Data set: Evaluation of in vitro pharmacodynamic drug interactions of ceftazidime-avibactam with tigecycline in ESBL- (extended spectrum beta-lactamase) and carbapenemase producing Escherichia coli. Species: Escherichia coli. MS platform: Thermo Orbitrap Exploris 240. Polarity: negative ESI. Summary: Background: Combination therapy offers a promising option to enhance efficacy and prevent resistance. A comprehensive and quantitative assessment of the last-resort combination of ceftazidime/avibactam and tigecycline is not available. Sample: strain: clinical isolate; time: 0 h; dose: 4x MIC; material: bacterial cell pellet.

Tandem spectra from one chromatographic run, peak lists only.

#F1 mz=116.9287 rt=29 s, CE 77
116.929 : 100
99.926 : 35
59.299 : 2
57.735 : 2
61.221 : 2

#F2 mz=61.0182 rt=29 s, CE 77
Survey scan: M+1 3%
61.018 : 100
55.070 : 1

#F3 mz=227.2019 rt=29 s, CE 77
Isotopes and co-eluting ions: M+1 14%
227.202 : 100
109.607 : 5

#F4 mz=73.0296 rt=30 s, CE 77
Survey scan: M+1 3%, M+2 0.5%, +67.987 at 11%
73.030 : 100

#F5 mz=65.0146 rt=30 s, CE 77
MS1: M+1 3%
65.015 : 100
64.007 : 4

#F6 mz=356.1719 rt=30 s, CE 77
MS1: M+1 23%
125.537 : 100
73.595 : 98
83.296 : 98
201.115 : 94
81.423 : 93
65.863 : 85

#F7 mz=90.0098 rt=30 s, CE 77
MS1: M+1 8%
90.010 : 100
41.693 : 9
71.739 : 9

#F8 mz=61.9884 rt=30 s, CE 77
61.988 : 100
45.994 : 6

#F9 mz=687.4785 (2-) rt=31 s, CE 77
253.218 : 100
255.232 : 93
281.248 : 79
152.997 : 31
254.221 : 14
1070.111 : 14
217.191 : 14
170.647 : 13
396.601 : 13
213.999 : 12
551.137 : 12

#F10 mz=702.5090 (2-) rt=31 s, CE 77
267.233 : 100
255.233 : 45
281.249 : 9
253.219 : 6
702.502 : 4
267.196 : 4
452.283 : 3
1197.284 : 2
234.435 : 2
241.215 : 2
437.335 : 2

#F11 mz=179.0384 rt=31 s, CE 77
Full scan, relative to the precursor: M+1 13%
71.943 : 100
176.417 : 94
45.536 : 93
60.322 : 93
76.970 : 93
63.835 : 92
92.694 : 92

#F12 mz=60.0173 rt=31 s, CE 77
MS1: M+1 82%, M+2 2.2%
60.017 : 100
59.986 : 1
59.014 : 1
